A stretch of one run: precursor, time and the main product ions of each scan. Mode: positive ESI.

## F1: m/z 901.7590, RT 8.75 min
184.073=49
703.559=58
841.713=47
865.682=148
878.695=1000
882.699=96

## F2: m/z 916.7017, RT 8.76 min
842.608=44
865.681=141
878.694=1000
882.698=132
901.679=350
901.725=334
916.706=457

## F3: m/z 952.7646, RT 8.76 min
293.211=86
575.502=150
601.515=223
629.475=360
631.489=346
637.480=46
865.693=55
878.692=346
893.716=88
901.705=220
911.727=93
916.704=317
928.756=1000
952.762=818

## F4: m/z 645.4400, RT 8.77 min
250.254=161
252.269=43
264.269=533
282.279=77
600.606=84
618.616=1000
636.628=171
645.444=151

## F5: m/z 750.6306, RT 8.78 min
264.268=62
369.350=117
370.353=136
618.611=334
636.626=79
645.437=81
723.605=60
739.630=1000
750.634=137

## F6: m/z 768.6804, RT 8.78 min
88.113=168
264.269=42
369.351=130
370.352=103
600.604=46
618.615=290
645.436=87
723.601=42
739.627=1000
750.552=47
750.629=212
768.680=425

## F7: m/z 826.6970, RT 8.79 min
184.073=102
369.352=121
370.354=82
618.616=245
636.627=63
645.438=77
723.607=61
739.631=1000
750.635=234
768.585=130
768.681=616

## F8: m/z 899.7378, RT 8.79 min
547.472=287
549.484=171
573.487=77
575.500=186
593.453=87
618.616=130
645.437=74
739.630=503
750.635=138
768.679=351
826.674=340
837.679=94
849.689=1000
884.722=739

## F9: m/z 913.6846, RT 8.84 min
491.370=51
577.515=172
589.478=128
597.490=48
598.488=79
615.494=237
724.620=99
747.612=123
758.564=159
763.607=65
852.684=675
871.732=228
878.728=1000
906.767=719

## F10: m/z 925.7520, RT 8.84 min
577.518=71
589.480=44
597.485=52
598.489=116
615.495=78
747.611=55
758.564=64
852.683=317
871.734=86
878.727=1000
906.769=375
913.674=166
913.753=562
925.747=331

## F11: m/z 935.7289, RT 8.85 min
573.483=53
597.486=55
598.488=32
599.498=76
600.503=31
852.690=59
878.724=207
899.709=200
900.713=127
906.769=55
913.681=64
913.747=106
925.736=127
935.729=1000

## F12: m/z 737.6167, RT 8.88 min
59.063=96
88.113=65
293.211=111
311.219=67
369.351=1000
383.312=113
409.330=155
577.517=206
679.563=83
682.594=372
696.588=118
737.617=375

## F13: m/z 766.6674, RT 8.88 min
88.113=166
293.212=91
311.218=83
369.351=1000
383.316=121
409.328=187
577.514=279
650.639=54
679.558=109
682.593=442
696.588=162
737.614=768
737.748=255
766.666=548

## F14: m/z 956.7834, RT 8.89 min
595.468=73
597.482=117
599.498=92
601.513=49
851.706=49
875.706=47
877.722=1000
910.731=71
912.742=674
956.790=374

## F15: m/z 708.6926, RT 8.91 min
59.063=292
264.268=356
341.305=246
409.329=91
411.345=168
435.345=273
575.498=252
607.562=762
614.619=88
620.629=191
632.630=957
638.641=205
642.599=86
708.695=1000

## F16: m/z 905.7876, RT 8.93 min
578.519=72
605.474=45
606.478=83
631.490=51
632.492=118
829.708=200
891.699=1000

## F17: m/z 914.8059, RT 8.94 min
577.514=41
578.517=65
597.480=64
599.495=46
606.477=73
631.489=49
632.491=110
829.708=53
851.708=66
879.731=1000
891.698=300
905.727=724

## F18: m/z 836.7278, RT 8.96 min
184.073=56
341.211=54
523.471=78
576.509=58
635.644=48
672.625=976
687.555=72
709.550=1000
709.613=239
709.701=209
780.546=192
780.675=64
801.692=163
836.726=106

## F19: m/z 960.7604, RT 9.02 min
573.485=44
575.500=194
599.501=334
601.517=252
619.472=43
621.483=125
623.500=77
625.514=54
901.725=888
904.724=50
925.727=226
932.789=256
936.753=1000
960.773=841

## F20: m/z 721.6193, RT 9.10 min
59.063=335
369.351=779
370.355=60
435.345=51
645.551=51
646.645=69
685.549=750
690.613=61
696.591=173
708.624=991
721.620=1000

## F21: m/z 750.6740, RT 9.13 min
88.113=295
367.333=77
369.350=700
645.555=282
680.604=120
709.374=83
722.622=1000
722.707=186
750.671=804

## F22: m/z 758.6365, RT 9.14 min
184.073=1000
369.350=316
645.555=120
680.611=61
709.375=87
722.622=386
722.707=94
750.554=128
750.669=696

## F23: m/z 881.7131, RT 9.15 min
184.073=177
750.666=28
758.564=353
758.636=32
829.708=640
881.722=1000

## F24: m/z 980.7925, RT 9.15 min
184.073=44
758.564=123
829.705=230
881.723=1000
980.805=586

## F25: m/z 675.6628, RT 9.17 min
360.351=210
369.351=269
640.627=1000
647.454=63
647.571=49
671.573=223
675.660=115

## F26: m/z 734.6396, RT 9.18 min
369.351=1000
640.626=231
671.573=54
695.573=81
710.634=171
716.634=55
730.610=80
734.639=530

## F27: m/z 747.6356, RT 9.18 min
59.063=281
369.350=1000
575.500=50
640.623=218
671.570=80
695.575=88
710.629=187
716.626=119
730.601=95
734.569=88
734.638=821
747.633=752

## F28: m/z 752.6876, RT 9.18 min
88.113=626
369.352=687
575.504=49
640.627=210
671.578=54
695.565=46
710.636=155
716.631=58
730.610=97
734.569=69
734.639=670
747.636=1000
752.688=973

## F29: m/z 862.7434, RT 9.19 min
549.484=369
561.449=185
563.465=183
575.501=224
587.467=385
589.481=406
615.495=188
752.689=184
760.581=550
812.612=621
827.708=485
843.703=818
860.729=785
862.743=1000

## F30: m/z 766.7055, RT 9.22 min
88.114=44
102.129=41
369.350=1000
671.571=239
706.608=121
723.634=604

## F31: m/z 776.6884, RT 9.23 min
88.113=638
369.350=666
671.575=129
706.611=74
723.631=374
766.614=191
766.674=231
776.683=1000

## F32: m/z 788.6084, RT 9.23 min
184.072=354
369.350=415
671.570=102
706.610=65
723.631=334
766.565=45
766.606=102
766.667=149
776.687=1000
788.608=813

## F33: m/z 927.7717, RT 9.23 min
285.220=70
575.500=518
577.514=293
595.469=61
597.484=96
601.515=214
613.480=180
615.493=205
621.484=165
877.722=1000
892.743=65
895.728=277
912.757=597
927.766=562

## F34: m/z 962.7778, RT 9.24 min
575.500=200
577.515=125
599.494=56
601.514=255
613.477=87
615.492=81
621.484=75
625.517=108
877.722=499
892.739=94
895.729=140
912.755=334
927.751=1000
962.770=692

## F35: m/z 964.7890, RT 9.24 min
575.499=165
599.500=85
601.515=377
623.498=76
625.515=153
627.529=94
647.500=78
877.717=295
895.730=88
912.755=191
927.746=844
929.752=834
962.765=792
964.786=1000

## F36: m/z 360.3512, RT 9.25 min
57.073=217
57.083=69
61.059=36
71.084=38
83.088=28
85.109=42
105.035=62
123.119=76
163.077=165
360.352=1000

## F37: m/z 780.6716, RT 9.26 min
343.225=65
369.351=45
549.483=47
577.517=56
703.692=65
711.565=1000
711.631=124
716.689=102
780.675=106

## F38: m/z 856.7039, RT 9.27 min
184.074=48
343.223=41
549.483=84
577.514=110
578.520=49
703.697=60
711.564=1000
716.686=81
780.549=76
780.670=136

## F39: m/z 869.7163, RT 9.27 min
184.073=46
549.485=60
575.501=52
577.518=96
600.499=50
613.479=76
625.519=57
703.692=51
711.563=693
716.688=57
780.547=54
780.673=118
856.740=1000
869.713=517

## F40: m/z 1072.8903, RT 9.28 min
367.335=112
369.351=193
391.284=68
575.499=51
577.514=194
597.486=125
603.529=68
623.500=107
647.572=74
855.735=78
879.739=1000
897.741=57
914.773=355
1072.889=71

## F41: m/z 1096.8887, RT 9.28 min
367.335=202
369.350=730
391.283=152
577.518=122
597.483=79
623.503=83
647.574=155
671.573=157
682.612=56
706.606=93
855.744=75
879.738=1000
914.769=334
1072.890=128

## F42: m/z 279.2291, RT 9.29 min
67.056=227
81.071=301
95.088=223
98.977=743
134.994=233
149.024=987
177.003=222
177.043=1000
195.019=280
195.050=210
195.062=210
205.083=311
219.093=396
279.230=602

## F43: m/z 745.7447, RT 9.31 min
88.113=89
369.349=51
437.360=94
439.379=180
463.377=304
465.394=75
491.408=50
549.487=111
575.500=253
603.531=53
680.619=898
736.643=1000
745.741=82

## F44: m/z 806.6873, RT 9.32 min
184.073=106
439.379=119
463.377=166
521.457=57
547.472=78
549.486=146
575.503=1000
577.517=316
603.531=97
680.619=681
736.644=725
745.617=153
745.742=126
806.683=715

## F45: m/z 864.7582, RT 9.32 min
261.220=93
549.485=116
551.501=271
573.486=360
575.502=683
577.517=302
591.490=108
680.619=210
736.644=265
806.565=240
806.684=482
829.725=861
847.729=72
864.756=1000

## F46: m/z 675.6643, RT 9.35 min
360.351=381
369.351=50
640.623=1000
671.573=46
675.661=209

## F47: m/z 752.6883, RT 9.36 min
88.113=147
360.349=178
640.623=1000
750.663=90
752.684=206

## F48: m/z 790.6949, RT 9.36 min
184.073=87
360.349=53
463.374=76
465.392=178
467.405=89
489.390=171
517.419=61
573.482=99
575.500=181
601.515=60
640.622=649
680.611=68
752.684=217
762.653=1000

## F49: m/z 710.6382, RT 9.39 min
367.335=60
369.351=935
370.353=54
437.361=52
551.501=46
640.626=1000
671.574=80
706.611=67
710.638=686

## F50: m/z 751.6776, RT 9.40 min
88.113=141
369.350=284
370.353=41
437.362=36
551.503=36
640.626=444
671.571=50
692.633=31
706.609=37
710.555=137
710.637=433
721.622=356
748.642=278
751.669=1000

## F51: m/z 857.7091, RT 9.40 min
184.073=128
369.352=127
601.512=40
640.624=227
710.551=50
710.638=279
721.620=179
748.644=165
751.557=55
751.671=1000

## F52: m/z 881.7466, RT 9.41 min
184.073=45
369.351=10
577.516=15
597.484=14
599.501=36
601.509=13
625.513=14
640.624=20
710.638=24
721.620=21
748.643=14
751.670=107
857.726=220
881.748=1000

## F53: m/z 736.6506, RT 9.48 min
295.227=55
345.240=80
369.351=382
439.377=74
440.379=113
463.377=47
468.410=72
524.473=93
577.516=77
663.566=175
680.618=143
713.581=1000
713.640=286
736.650=431

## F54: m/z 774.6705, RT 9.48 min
88.113=137
369.350=281
440.378=70
463.377=107
468.408=74
577.515=152
663.566=146
680.619=163
713.581=1000
713.640=170
736.649=474
767.616=533
767.673=103
774.667=581

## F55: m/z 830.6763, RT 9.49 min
184.073=321
369.349=216
663.565=165
680.626=117
685.547=118
713.580=773
713.643=166
736.650=549
743.625=216
767.612=583
767.688=150
774.669=1000
778.651=257
778.684=458

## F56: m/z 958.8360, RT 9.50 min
88.113=39
605.548=26
713.575=59
736.651=33
767.611=45
774.671=73
778.682=50
830.697=128
832.576=24
832.701=79
920.770=41
955.798=547
958.828=1000

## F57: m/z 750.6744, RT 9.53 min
88.114=231
369.351=164
439.376=164
467.407=43
495.437=26
523.471=35
549.485=30
551.500=66
663.568=34
673.586=35
685.547=224
708.627=97
712.641=208
750.670=1000

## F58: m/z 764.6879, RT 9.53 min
102.128=66
439.375=71
465.390=78
467.406=110
491.406=107
493.422=160
519.437=90
521.455=99
547.469=99
575.501=102
685.545=114
708.623=62
712.640=123
750.670=1000

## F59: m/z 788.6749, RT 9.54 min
184.072=124
465.392=56
467.408=104
491.406=108
493.422=176
519.438=88
521.453=112
547.469=94
549.484=45
575.500=135
577.516=51
750.669=395
764.675=603
788.668=1000

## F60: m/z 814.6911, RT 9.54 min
184.073=96
491.404=41
493.422=74
517.423=62
519.437=83
521.452=112
543.433=45
573.484=41
575.499=80
750.666=101
764.673=193
788.668=445
797.660=56
814.685=1000

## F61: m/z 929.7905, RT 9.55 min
285.220=91
577.517=618
597.485=154
603.531=276
613.479=97
615.493=573
617.512=112
623.499=150
814.685=138
879.737=819
897.747=773
905.768=249
914.773=1000
929.784=817

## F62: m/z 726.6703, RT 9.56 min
88.114=58
149.022=58
161.132=40
195.051=40
219.056=64
237.065=51
271.224=43
279.097=147
369.351=1000
453.397=49
639.568=86
656.592=126
726.668=229

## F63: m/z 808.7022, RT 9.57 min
184.073=298
465.391=46
549.484=54
577.515=246
738.657=178
743.611=185
758.565=449
786.597=1000
808.706=250

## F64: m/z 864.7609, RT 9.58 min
184.073=67
551.500=120
565.480=223
577.516=287
591.496=363
738.657=43
743.609=56
758.563=120
786.596=278
808.576=143
808.710=86
812.612=389
847.729=95
864.757=1000

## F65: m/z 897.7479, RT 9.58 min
551.500=61
565.478=131
577.514=157
591.494=220
602.518=44
615.495=50
786.595=68
812.611=103
847.736=45
858.758=111
864.696=102
864.757=448
893.719=1000
897.741=850

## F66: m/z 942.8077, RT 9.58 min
577.517=185
591.495=49
603.531=73
605.546=93
623.497=44
625.515=111
651.531=110
864.758=125
893.719=271
897.741=527
907.769=1000
942.804=922

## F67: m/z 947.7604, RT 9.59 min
313.254=30
577.516=148
603.529=53
605.545=71
625.513=101
651.530=79
864.764=34
893.721=56
893.781=29
897.739=170
907.768=700
942.730=29
942.802=403
947.760=1000

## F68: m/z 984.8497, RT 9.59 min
897.746=68
907.767=299
942.804=196
947.762=1000
947.837=44
984.846=252

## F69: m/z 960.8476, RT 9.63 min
573.486=41
575.500=60
840.704=79
884.741=312
896.770=62
931.800=1000
960.845=673

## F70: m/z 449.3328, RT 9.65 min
59.064=1000
157.099=133
189.016=68
225.184=45
301.140=151
365.101=76
365.323=247
413.269=989

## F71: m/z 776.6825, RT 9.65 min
88.113=142
184.074=56
264.273=62
301.139=63
365.319=160
413.264=1000
449.332=57
477.379=103
478.351=53
478.386=873
575.475=70
575.504=146
758.736=60
776.682=911

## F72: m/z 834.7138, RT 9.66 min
88.114=94
184.073=207
413.265=172
478.387=226
523.469=474
549.484=74
551.499=130
575.497=169
577.514=100
603.530=104
776.681=311
782.567=1000
805.697=403
834.718=907

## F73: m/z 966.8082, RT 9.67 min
599.501=81
601.516=62
603.532=106
605.548=106
883.771=292
890.726=59
890.776=92
910.768=85
918.732=141
918.797=377
923.684=86
923.759=1000
931.765=197
966.799=425

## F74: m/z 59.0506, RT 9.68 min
59.063=1000

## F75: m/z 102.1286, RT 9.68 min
58.069=28
60.047=522
60.083=444
102.128=1000

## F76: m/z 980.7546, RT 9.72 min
577.517=73
579.535=49
595.470=121
597.484=222
605.549=49
615.493=55
617.510=133
875.713=56
881.759=127
892.732=348
899.760=172
916.740=1000
963.724=240
980.757=91

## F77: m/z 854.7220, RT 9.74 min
184.073=207
479.406=60
557.453=49
559.467=89
561.486=37
573.483=48
595.469=49
597.482=76
752.672=245
758.564=828
837.690=63
854.714=1000

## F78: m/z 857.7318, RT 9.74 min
59.063=115
184.072=75
557.453=63
559.468=103
561.485=49
573.483=47
595.471=47
597.486=86
752.673=99
758.564=358
837.688=70
854.715=976
857.726=1000

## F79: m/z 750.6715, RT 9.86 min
88.113=538
147.117=48
161.131=42
167.105=68
175.150=82
243.207=61
257.225=73
277.215=147
295.225=115
369.350=1000
562.397=47
663.579=101
721.621=812
750.668=711

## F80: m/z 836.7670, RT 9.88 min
88.113=169
519.438=172
521.454=430
545.454=150
547.469=513
549.485=64
551.499=98
573.485=265
575.498=168
577.510=140
601.516=111
818.716=957
833.727=1000
836.758=547

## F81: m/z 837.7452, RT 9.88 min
88.113=127
519.442=139
521.454=374
545.456=177
547.467=438
549.483=178
551.501=195
573.486=234
575.498=212
577.517=322
578.517=105
601.523=123
818.717=1000
833.726=983

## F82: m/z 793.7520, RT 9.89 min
493.423=159
494.427=258
495.439=479
496.443=856
519.439=464
520.442=1000
521.455=256
522.458=523
547.470=347
548.473=869
550.489=299
575.499=237
576.505=773
578.519=216

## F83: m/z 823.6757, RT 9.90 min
494.425=31
495.438=46
496.443=83
519.438=46
520.442=100
521.452=29
522.457=53
547.468=38
548.473=90
550.487=34
575.500=26
576.503=77
793.706=220
823.674=1000

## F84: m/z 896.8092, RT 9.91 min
575.497=176
577.515=116
596.472=127
597.481=323
598.488=674
599.494=1000
600.505=586
601.507=692
823.673=371
830.718=332
862.768=632
876.701=537
876.793=186
879.731=955

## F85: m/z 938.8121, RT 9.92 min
88.114=169
598.486=41
599.492=47
601.507=40
627.528=44
879.731=58
896.753=389
909.758=194
935.773=899
938.803=1000

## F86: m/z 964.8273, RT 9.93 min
88.113=184
627.534=48
896.755=154
909.760=83
935.774=346
938.801=833
952.732=141
952.826=384
964.822=1000

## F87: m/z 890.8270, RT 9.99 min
574.485=69
575.492=158
576.493=119
577.512=102
578.517=127
579.520=133
600.497=52
601.506=70
602.509=59
849.689=849
856.733=98
873.692=661
873.757=1000

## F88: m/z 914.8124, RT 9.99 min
88.114=208
575.494=27
576.499=17
577.514=53
578.518=66
579.523=68
601.513=35
603.531=167
849.690=156
873.695=136
873.756=243
890.772=201
897.747=42
914.808=1000

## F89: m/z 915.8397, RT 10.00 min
88.114=600
577.514=96
578.519=91
579.520=80
601.516=139
603.532=1000
604.536=352
615.496=79
849.689=259
873.702=298
873.759=353
890.780=268
897.747=149
898.750=104

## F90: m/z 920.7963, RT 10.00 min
337.273=82
573.484=126
597.483=86
599.500=1000
601.514=213
603.531=101
604.534=86
621.484=106
623.500=535
625.515=182
647.501=75
903.738=522
914.806=260
915.808=382

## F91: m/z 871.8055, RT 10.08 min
261.221=90
550.488=102
571.469=79
572.473=160
573.484=538
574.487=897
575.500=627
576.502=985
597.484=503
598.487=964
599.501=146
600.503=334
836.715=145
854.724=1000

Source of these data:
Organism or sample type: Homo sapiens
Material: plasma
Study: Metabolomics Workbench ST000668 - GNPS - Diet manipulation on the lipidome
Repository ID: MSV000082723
